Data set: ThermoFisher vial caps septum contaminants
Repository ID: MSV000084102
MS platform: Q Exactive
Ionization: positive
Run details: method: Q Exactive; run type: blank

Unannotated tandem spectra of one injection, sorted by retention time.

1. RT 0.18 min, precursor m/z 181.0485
56.9654   100
70.0528   3
74.0972   4
97.9920   15
98.9953   6
116.0026   15
116.9725   11
116.9987   4
117.0059   8
140.0686   23
158.8423   4

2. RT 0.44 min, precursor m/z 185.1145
83.0195   8
84.9599   100
102.9709   28
120.9818   29
143.9981   19
153.0795   7
185.1144   10

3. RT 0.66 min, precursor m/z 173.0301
77.9699   5
106.0786   6
122.0196   53
132.0045   20
150.0146   100
152.1344   6
173.0311   9

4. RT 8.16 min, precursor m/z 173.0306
99.0042   7
122.0196   61
125.9621   6
132.0045   25
149.9411   7
150.0147   100
173.0317   7
